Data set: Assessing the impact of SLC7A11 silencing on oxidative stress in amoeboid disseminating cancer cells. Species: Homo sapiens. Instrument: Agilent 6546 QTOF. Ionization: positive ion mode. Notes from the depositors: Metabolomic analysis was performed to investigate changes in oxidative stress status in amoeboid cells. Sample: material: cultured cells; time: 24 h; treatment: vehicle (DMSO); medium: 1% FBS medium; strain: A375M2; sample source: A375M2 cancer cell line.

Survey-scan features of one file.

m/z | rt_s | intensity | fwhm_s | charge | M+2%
1138.597 | 746 | 1.2e4 | 10 | - | -
931.938 | 746 | 1.2e4 | 6 | 1 | -
1282.651 | 746 | 1.1e4 | 10 | 2 | -
1282.777 | 746 | 1.0e4 | 9 | 2 | -
1460.350 | 746 | 9.7e3 | 8 | - | -
1283.273 | 746 | 9.3e3 | 9 | - | -
854.106 | 746 | 9.1e3 | 5 | - | -
1282.395 | 746 | 9.0e3 | 11 | 2 | -
1140.802 | 746 | 8.7e3 | 7 | - | -
1299.923 | 746 | 8.2e3 | 10 | 2 | -
933.114 | 746 | 8.1e3 | 7 | - | -
932.030 | 746 | 7.9e3 | 4 | - | -
1299.521 | 746 | 7.8e3 | 13 | 2 | -
1485.606 | 746 | 7.6e3 | 6 | - | -
931.588 | 746 | 7.5e3 | 8 | - | -
1282.511 | 746 | 7.5e3 | 7 | 2 | -
1304.772 | 746 | 7.5e3 | 9 | - | -
1463.611 | 746 | 7.4e3 | 7 | - | -
1299.799 | 746 | 7.4e3 | 6 | - | -
1277.290 | 746 | 6.9e3 | 9 | - | -
1485.296 | 746 | 6.7e3 | 8 | - | -
1281.164 | 746 | 6.7e3 | 5 | - | -
350.165 | 746 | 6.5e3 | 9 | - | -
1036.926 | 746 | 6.5e3 | 11 | - | -
1286.146 | 746 | 6.4e3 | 5 | - | -
1282.917 | 746 | 6.2e3 | 8 | - | -
1043.823 | 746 | 6.1e3 | 4 | - | -
1158.020 | 746 | 6.0e3 | 8 | - | -
1460.781 | 746 | 5.9e3 | 7 | - | -
1024.339 | 746 | 5.8e3 | 6 | - | -
1490.876 | 746 | 5.5e3 | 11 | - | -
1034.834 | 747 | 1.6e4 | 10 | - | -
1034.728 | 747 | 1.1e4 | 7 | 2 | -
1460.623 | 747 | 1.1e4 | 15 | - | -
1140.258 | 747 | 1.0e4 | 9 | 3 | -
1280.921 | 747 | 1.0e4 | 6 | - | -
1299.646 | 747 | 9.6e3 | 9 | 2 | -
1140.909 | 747 | 9.5e3 | 8 | - | -
1293.048 | 747 | 9.0e3 | 12 | 1 | -
942.940 | 747 | 8.6e3 | 8 | - | -
1478.059 | 747 | 7.8e3 | 11 | - | -
1477.910 | 747 | 7.8e3 | 15 | - | -
940.752 | 747 | 7.7e3 | 7 | - | -
1039.328 | 747 | 7.6e3 | 6 | - | -
1459.912 | 747 | 7.4e3 | 8 | - | -
1478.459 | 747 | 7.2e3 | 9 | - | -
1315.403 | 747 | 7.1e3 | 16 | - | -
1298.414 | 747 | 6.9e3 | 12 | - | -
1278.646 | 747 | 6.6e3 | 7 | - | -
941.395 | 747 | 6.5e3 | 8 | - | -
1159.908 | 747 | 6.3e3 | 7 | - | -
1466.323 | 747 | 5.7e3 | 10 | - | -
243.275 | 748 | 2.9e4 | 6 | - | -
1293.539 | 748 | 2.6e4 | 9 | - | -
940.848 | 748 | 1.3e4 | 11 | - | -
1460.049 | 748 | 1.2e4 | 12 | - | -
1035.432 | 748 | 1.1e4 | 7 | - | -
1478.317 | 748 | 1.1e4 | 12 | - | -
1315.524 | 748 | 1.1e4 | 11 | - | -
941.132 | 748 | 1.1e4 | 5 | - | -
1478.179 | 748 | 1.0e4 | 13 | - | -
940.952 | 748 | 9.9e3 | 7 | - | -
1037.139 | 748 | 9.3e3 | 11 | - | -
1294.155 | 748 | 9.0e3 | 5 | - | -
1152.141 | 748 | 8.6e3 | 9 | 3 | -
1296.299 | 748 | 8.5e3 | 12 | - | -
942.845 | 748 | 7.7e3 | 5 | - | -
1302.652 | 748 | 7.5e3 | 8 | - | -
1478.341 | 748 | 7.4e3 | 18 | - | -
1277.822 | 748 | 7.3e3 | 8 | - | -
1280.791 | 748 | 7.1e3 | 6 | - | -
1315.424 | 748 | 7.0e3 | 8 | - | -
1478.023 | 748 | 6.8e3 | 10 | - | -
1152.031 | 748 | 6.4e3 | 6 | 3 | -
1035.448 | 748 | 6.3e3 | 9 | - | -
1298.540 | 748 | 6.3e3 | 9 | - | -
1298.155 | 748 | 6.3e3 | 13 | - | -
1034.931 | 749 | 2.1e4 | 9 | - | -
1149.698 | 749 | 1.9e4 | 11 | 3 | -
1035.036 | 749 | 1.7e4 | 13 | - | -
1035.132 | 749 | 1.7e4 | 12 | - | -
941.030 | 749 | 1.6e4 | 11 | - | -
1293.282 | 749 | 1.6e4 | 14 | 2 | -
1293.172 | 749 | 1.6e4 | 9 | 2 | -
1037.128 | 749 | 1.4e4 | 8 | - | -
1149.588 | 749 | 1.3e4 | 11 | 3 | -
1293.303 | 749 | 1.3e4 | 14 | 2 | -
1037.032 | 749 | 1.2e4 | 7 | - | -
1150.162 | 749 | 1.2e4 | 12 | - | -
1037.334 | 749 | 1.1e4 | 11 | - | -
1478.043 | 749 | 1.1e4 | 18 | - | -
941.307 | 749 | 1.0e4 | 9 | - | -
1037.431 | 749 | 9.9e3 | 11 | - | -
1477.893 | 749 | 9.7e3 | 12 | - | -
1150.361 | 749 | 9.6e3 | 10 | - | -
1296.282 | 749 | 9.6e3 | 13 | - | -
941.119 | 749 | 9.5e3 | 12 | - | -
1478.613 | 749 | 9.3e3 | 7 | - | -
1152.255 | 749 | 8.5e3 | 11 | - | -
1298.279 | 749 | 8.5e3 | 5 | - | -
1037.536 | 749 | 7.4e3 | 6 | - | -
1293.030 | 749 | 7.2e3 | 12 | - | -
1315.657 | 749 | 7.2e3 | 9 | - | -
1154.469 | 749 | 6.9e3 | 4 | 3 | -
1169.258 | 749 | 6.7e3 | 10 | - | -
1154.580 | 749 | 6.4e3 | 6 | - | -
1503.174 | 749 | 6.0e3 | 5 | - | -
1293.412 | 750 | 2.0e4 | 11 | - | -
940.941 | 750 | 1.7e4 | 7 | - | -
1293.918 | 750 | 1.3e4 | 12 | - | -
1293.157 | 750 | 1.3e4 | 15 | 2 | -
1037.231 | 750 | 1.2e4 | 8 | - | -
298.316 | 750 | 1.2e4 | 5 | - | -
1035.327 | 750 | 1.0e4 | 13 | - | -
941.213 | 750 | 1.0e4 | 11 | - | -
1149.474 | 750 | 8.1e3 | 8 | 3 | -
862.611 | 750 | 8.0e3 | 6 | - | -
1034.740 | 750 | 7.9e3 | 8 | 2 | -
1477.769 | 750 | 6.4e3 | 6 | - | -
1152.491 | 750 | 5.9e3 | 10 | - | -
1293.561 | 751 | 1.6e4 | 8 | - | -
1149.710 | 751 | 1.6e4 | 8 | 3 | -
1293.434 | 751 | 1.3e4 | 11 | - | -
943.120 | 751 | 1.0e4 | 8 | - | -
1034.947 | 751 | 9.0e3 | 16 | - | -
1299.027 | 751 | 8.4e3 | 6 | - | -
1152.155 | 751 | 7.5e3 | 10 | - | -
1152.379 | 751 | 7.3e3 | 12 | - | -
1296.266 | 751 | 6.9e3 | 6 | - | -
1298.399 | 751 | 6.5e3 | 7 | - | -
1149.942 | 752 | 1.3e4 | 8 | - | -
1150.051 | 752 | 1.1e4 | 14 | - | -
1035.341 | 752 | 1.0e4 | 9 | - | -
1478.196 | 752 | 9.9e3 | 11 | - | -
1293.896 | 752 | 9.3e3 | 19 | - | -
1296.410 | 752 | 8.5e3 | 11 | - | -
943.034 | 752 | 6.9e3 | 6 | - | -
1309.409 | 752 | 6.6e3 | 7 | - | -
1150.483 | 752 | 6.4e3 | 9 | - | -
1315.293 | 752 | 6.3e3 | 8 | 2 | -
1298.017 | 752 | 5.7e3 | 6 | - | -
1292.900 | 752 | 5.5e3 | 12 | - | -
1277.794 | 753 | 8.3e3 | 13 | - | -
1477.752 | 753 | 7.2e3 | 16 | 1 | -
1293.637 | 754 | 8.9e3 | 10 | - | -
1163.942 | 754 | 6.6e3 | 8 | - | -
1293.820 | 754 | 6.4e3 | 10 | - | -
1460.189 | 754 | 6.1e3 | 9 | - | -
1323.022 | 755 | 4.9e3 | 5 | - | -
657.223 | 756 | 9.8e3 | 23 | - | -
1308.914 | 757 | 5.8e3 | 7 | 2 | -
1163.594 | 758 | 6.6e3 | 11 | - | -
1293.770 | 758 | 6.1e3 | 12 | - | -
1309.308 | 759 | 6.1e3 | 6 | - | -
1309.541 | 759 | 4.8e3 | 8 | - | -
1293.417 | 760 | 6.8e3 | 16 | - | -
443.182 | 763 | 2.6e4 | 5 | - | -
351.092 | 766 | 1.3e4 | 5 | - | -
1136.150 | 767 | 5.1e3 | 9 | - | -
328.157 | 769 | 1.4e4 | 5 | - | -
306.176 | 769 | 1.1e4 | 5 | - | -
1150.149 | 770 | 6.5e3 | 6 | - | -
1222.174 | 774 | 1.0e4 | 6 | - | -
1222.475 | 774 | 8.6e3 | 5 | - | -
1222.318 | 774 | 6.6e3 | 6 | - | -
1425.696 | 774 | 6.0e3 | 4 | - | -
1222.028 | 774 | 5.9e3 | 8 | - | -
1069.395 | 774 | 5.5e3 | 4 | 2 | -
1222.460 | 775 | 6.8e3 | 7 | - | -
1222.599 | 775 | 6.3e3 | 5 | - | -
1278.027 | 775 | 6.0e3 | 15 | - | -
1222.754 | 775 | 5.7e3 | 4 | - | -
1221.886 | 776 | 6.6e3 | 4 | - | -
1240.179 | 780 | 7.4e3 | 7 | - | -
523.171 | 783 | 1.7e4 | 8 | 1 | -
147.078 | 785 | 1.0e4 | 4 | - | -
346.254 | 790 | 7.7e3 | 4 | - | -
313.193 | 791 | 1.6e4 | 6 | - | -
389.244 | 791 | 1.1e4 | 14 | - | -
301.111 | 795 | 6.7e3 | 4 | - | -
372.147 | 797 | 1.4e4 | 8 | - | -
387.146 | 797 | 1.0e4 | 5 | - | -
398.126 | 797 | 7.7e3 | 4 | - | -
524.239 | 799 | 1.0e4 | 5 | - | -
313.084 | 799 | 7.8e3 | 5 | - | -
196.905 | 803 | 3.1e4 | 169 | - | -
338.152 | 803 | 2.9e4 | 5 | - | -
221.186 | 803 | 5.1e3 | 9 | - | -
289.117 | 804 | 1.6e4 | 6 | - | -
158.958 | 804 | 1.4e4 | 179 | - | -
290.114 | 805 | 8.4e3 | 6 | - | -
368.235 | 805 | 5.2e3 | 4 | - | -
269.131 | 807 | 2.4e4 | 10 | 1 | -
116.939 | 807 | 9.0e3 | 145 | - | -
315.172 | 808 | 5.0e3 | 9 | - | -
190.083 | 809 | 1.6e4 | 6 | - | -
306.176 | 809 | 1.3e4 | 6 | - | -
633.328 | 809 | 1.2e4 | 4 | - | -
344.131 | 809 | 7.1e3 | 4 | - | -
412.855 | 809 | 4.9e3 | 20 | - | -
389.089 | 810 | 7.0e3 | 9 | - | -
524.239 | 813 | 1.0e4 | 6 | - | -
387.146 | 813 | 7.9e3 | 4 | - | -
357.082 | 814 | 2.7e4 | 6 | 1 | -
471.299 | 814 | 2.1e4 | 5 | - | -
176.068 | 814 | 7.2e3 | 5 | - | -
160.040 | 815 | 9.1e3 | 6 | - | -
126.053 | 815 | 6.1e3 | 6 | - | -
523.118 | 816 | 2.5e4 | 6 | 1 | -
155.079 | 816 | 9.2e3 | 5 | - | -
235.071 | 816 | 9.0e3 | 6 | - | -
443.183 | 816 | 8.2e3 | 6 | - | -
273.080 | 816 | 6.0e3 | 4 | - | -
274.088 | 817 | 6.1e3 | 5 | - | -
320.156 | 818 | 1.2e4 | 6 | - | -
364.168 | 819 | 5.0e3 | 5 | - | -
773.265 | 820 | 1.3e4 | 5 | - | -
376.144 | 820 | 6.7e3 | 4 | - | -
333.246 | 823 | 3.2e4 | 6 | 1 | -
198.938 | 825 | 7.2e3 | 159 | - | -
254.111 | 825 | 5.5e3 | 4 | - | -
427.274 | 828 | 6.8e3 | 4 | - | -
266.168 | 829 | 2.5e4 | 6 | 1 | -
198.182 | 829 | 5.0e3 | 4 | - | -
472.217 | 830 | 1.1e4 | 12 | - | -
476.140 | 830 | 6.2e3 | 13 | - | -
118.919 | 833 | 2.3e4 | 160 | - | -
471.177 | 836 | 2.6e4 | 6 | 1 | -
1208.873 | 836 | 9.0e3 | 6 | - | -
1209.014 | 836 | 7.3e3 | 6 | - | -
1409.679 | 836 | 6.9e3 | 4 | 2 | -
1208.431 | 836 | 6.3e3 | 5 | - | -
1208.731 | 837 | 1.0e4 | 7 | - | -
1208.578 | 837 | 9.5e3 | 7 | - | -
1410.009 | 837 | 5.9e3 | 11 | - | -
1409.847 | 837 | 5.9e3 | 10 | - | -
1208.296 | 837 | 5.4e3 | 5 | - | -
1208.594 | 838 | 7.9e3 | 10 | - | -
1208.448 | 838 | 7.1e3 | 5 | - | -
341.152 | 838 | 6.0e3 | 22 | - | -
397.149 | 838 | 5.8e3 | 5 | - | -
1208.713 | 839 | 5.1e3 | 7 | - | -
420.205 | 840 | 9.9e3 | 6 | - | -
186.219 | 841 | 1.0e4 | 6 | - | -
214.925 | 841 | 5.1e3 | 16 | - | -
102.924 | 842 | 1.0e4 | 147 | - | -
311.098 | 842 | 5.3e3 | 5 | - | -
453.182 | 845 | 9.7e3 | 5 | - | -
263.121 | 845 | 5.2e3 | 7 | - | -
447.287 | 850 | 1.2e4 | 15 | 1 | -
487.174 | 851 | 7.5e3 | 6 | - | -
451.188 | 851 | 7.1e3 | 5 | - | -
289.137 | 853 | 1.1e4 | 8 | - | -
176.969 | 853 | 7.6e3 | 169 | - | -
279.153 | 853 | 4.9e3 | 25 | - | -
236.897 | 856 | 1.4e4 | 184 | - | -
298.866 | 857 | 8.2e3 | 170 | - | -
321.162 | 857 | 5.2e3 | 12 | - | -
553.362 | 857 | 4.9e3 | 7 | - | -
514.295 | 858 | 1.2e4 | 5 | 1 | -
402.125 | 858 | 5.4e3 | 5 | - | -
475.355 | 859 | 1.1e4 | 6 | - | -
453.183 | 859 | 9.9e3 | 6 | - | -
469.156 | 860 | 5.8e3 | 4 | - | -
242.281 | 861 | 3.1e4 | 6 | 1 | -
360.269 | 861 | 1.1e4 | 5 | - | -
589.447 | 862 | 9.9e3 | 11 | 1 | -
300.081 | 862 | 5.9e3 | 5 | - | -
665.196 | 862 | 5.3e3 | 4 | - | -
611.428 | 863 | 2.0e4 | 16 | 1 | -
467.390 | 865 | 1.3e4 | 6 | 1 | -
393.111 | 867 | 7.2e3 | 6 | - | -
315.602 | 867 | 5.9e3 | 5 | - | -
366.137 | 867 | 5.8e3 | 6 | - | -
710.189 | 868 | 2.3e4 | 7 | 1 | -
323.591 | 868 | 1.6e4 | 5 | 2 | -
449.093 | 868 | 1.6e4 | 5 | - | -
1273.452 | 868 | 1.5e4 | 5 | 1 | -
481.165 | 868 | 9.1e3 | 6 | - | -
840.147 | 868 | 8.7e3 | 6 | 1 | -
643.264 | 868 | 8.7e3 | 6 | - | -
694.209 | 868 | 6.9e3 | 5 | - | -
539.387 | 868 | 5.9e3 | 22 | - | -
336.174 | 869 | 9.2e3 | 7 | 1 | -
716.204 | 869 | 6.5e3 | 6 | - | -
453.183 | 870 | 1.0e4 | 6 | - | -
281.096 | 870 | 7.8e3 | 6 | - | -
469.156 | 870 | 6.2e3 | 4 | - | -
337.194 | 872 | 8.1e3 | 8 | - | -
197.126 | 872 | 5.9e3 | 5 | - | -
334.291 | 872 | 5.8e3 | 4 | - | -
356.274 | 872 | 5.4e3 | 4 | - | -
353.189 | 872 | 4.9e3 | 9 | - | -
126.053 | 873 | 4.9e3 | 21 | - | -
226.250 | 874 | 1.5e4 | 6 | - | -
183.110 | 874 | 7.4e3 | 7 | - | -
155.080 | 874 | 6.4e3 | 5 | - | -
539.147 | 875 | 2.9e4 | 6 | 1 | 13
501.192 | 875 | 7.6e3 | 6 | - | -
491.125 | 877 | 6.6e3 | 4 | - | -
572.407 | 878 | 1.2e4 | 7 | 1 | -
426.364 | 879 | 5.7e3 | 6 | - | -
212.115 | 880 | 1.1e4 | 5 | - | -
469.155 | 880 | 5.5e3 | 5 | - | -
373.215 | 880 | 4.9e3 | 10 | - | -
453.183 | 881 | 7.9e3 | 7 | - | -
119.084 | 882 | 1.1e4 | 6 | - | -
147.078 | 883 | 2.9e4 | 6 | - | -
366.138 | 883 | 2.2e4 | 6 | 1 | -
191.104 | 883 | 1.3e4 | 5 | - | -
172.167 | 884 | 5.9e3 | 4 | - | -
142.158 | 884 | 5.0e3 | 4 | - | -
477.158 | 885 | 1.1e4 | 10 | - | -
469.178 | 887 | 1.4e4 | 7 | 1 | -
365.188 | 887 | 5.4e3 | 9 | - | -
271.271 | 888 | 1.1e4 | 10 | - | -
557.213 | 888 | 6.8e3 | 6 | - | -
258.878 | 889 | 5.9e3 | 128 | - | -
345.083 | 890 | 1.8e4 | 13 | 1 | -
211.141 | 890 | 1.3e4 | 6 | - | -
279.154 | 890 | 5.6e3 | 8 | - | -
296.252 | 891 | 1.3e4 | 5 | - | -
313.354 | 891 | 1.3e4 | 11 | 1 | -
453.205 | 892 | 3.3e4 | 6 | 1 | -
338.338 | 893 | 3.0e4 | 7 | 1 | -
377.346 | 893 | 2.2e4 | 8 | 1 | -
555.199 | 893 | 5.3e3 | 6 | - | -
320.327 | 893 | 5.2e3 | 7 | - | -
567.272 | 894 | 8.2e3 | 6 | 1 | -
240.229 | 894 | 5.0e3 | 6 | - | -
340.278 | 896 | 2.6e4 | 6 | 1 | -
318.296 | 896 | 2.2e4 | 6 | 1 | 17
435.205 | 896 | 9.0e3 | 6 | 1 | -
878.533 | 896 | 5.5e3 | 4 | - | -
501.192 | 897 | 1.0e4 | 6 | - | -
295.066 | 897 | 8.4e3 | 7 | - | -
240.133 | 897 | 7.2e3 | 6 | - | -
230.245 | 897 | 7.1e3 | 5 | - | -
877.532 | 897 | 6.0e3 | 6 | - | -
218.151 | 897 | 5.6e3 | 5 | - | -
1023.358 | 898 | 1.3e4 | 5 | 1 | -
1037.572 | 898 | 7.6e3 | 7 | 1 | -
325.122 | 898 | 5.8e3 | 4 | - | -
565.183 | 898 | 5.5e3 | 8 | - | -
384.304 | 900 | 1.1e4 | 9 | 1 | -
453.183 | 900 | 8.4e3 | 5 | - | -
395.162 | 900 | 5.8e3 | 18 | - | -
362.322 | 901 | 8.5e3 | 5 | - | -
285.287 | 902 | 7.3e3 | 5 | - | -
186.219 | 902 | 6.3e3 | 7 | - | -
391.124 | 902 | 5.2e3 | 5 | - | -
548.333 | 903 | 6.5e3 | 9 | 1 | -
323.143 | 903 | 6.2e3 | 16 | - | -
326.312 | 904 | 7.6e3 | 5 | - | -
548.336 | 904 | 5.9e3 | 9 | 1 | -
249.218 | 905 | 3.0e4 | 13 | 1 | -
331.246 | 905 | 2.4e4 | 5 | 1 | -
382.338 | 905 | 6.2e3 | 7 | - | -
288.286 | 906 | 1.5e4 | 5 | - | -
501.192 | 906 | 8.4e3 | 10 | 1 | -
505.329 | 907 | 2.2e4 | 15 | 1 | -
365.273 | 907 | 2.2e4 | 7 | 1 | -
469.178 | 907 | 1.2e4 | 7 | 1 | -
343.292 | 907 | 1.1e4 | 7 | - | -
240.229 | 907 | 9.6e3 | 7 | - | -
316.282 | 907 | 6.0e3 | 4 | - | -
353.153 | 907 | 5.5e3 | 5 | - | -
293.169 | 907 | 5.2e3 | 16 | - | -
399.194 | 908 | 3.3e4 | 18 | 1 | -
519.143 | 908 | 1.1e4 | 6 | 1 | -
338.263 | 908 | 6.7e3 | 5 | - | -
423.231 | 908 | 4.9e3 | 11 | - | -
509.096 | 910 | 7.1e3 | 6 | - | -
244.260 | 910 | 6.6e3 | 6 | - | -
539.148 | 911 | 1.2e4 | 6 | 1 | -
323.302 | 911 | 7.8e3 | 6 | - | -
1023.358 | 911 | 6.8e3 | 7 | 1 | -
1037.574 | 912 | 7.2e3 | 7 | 1 | -
341.313 | 912 | 5.3e3 | 5 | - | -
472.189 | 913 | 7.7e3 | 7 | - | -
451.224 | 913 | 6.1e3 | 8 | - | -
339.174 | 913 | 5.2e3 | 9 | - | -
353.385 | 915 | 8.6e3 | 10 | 1 | -
339.132 | 915 | 7.0e3 | 6 | - | -
358.224 | 920 | 3.1e4 | 5 | 1 | -
789.241 | 920 | 5.4e3 | 5 | - | -
397.179 | 921 | 2.7e4 | 12 | 1 | -
466.236 | 921 | 1.7e4 | 6 | - | -
250.175 | 921 | 1.3e4 | 11 | 1 | -
310.268 | 921 | 9.1e3 | 5 | - | -
200.235 | 921 | 7.9e3 | 6 | - | -
733.275 | 921 | 7.7e3 | 6 | 1 | -
441.205 | 922 | 1.7e4 | 6 | 1 | -
471.215 | 922 | 1.3e4 | 22 | - | -
485.230 | 922 | 7.9e3 | 9 | 1 | -
651.230 | 922 | 5.9e3 | 6 | - | -
414.328 | 923 | 1.7e4 | 5 | 1 | -
244.261 | 923 | 1.7e4 | 6 | 1 | -
254.245 | 923 | 7.3e3 | 6 | - | -
425.168 | 923 | 6.3e3 | 5 | - | -
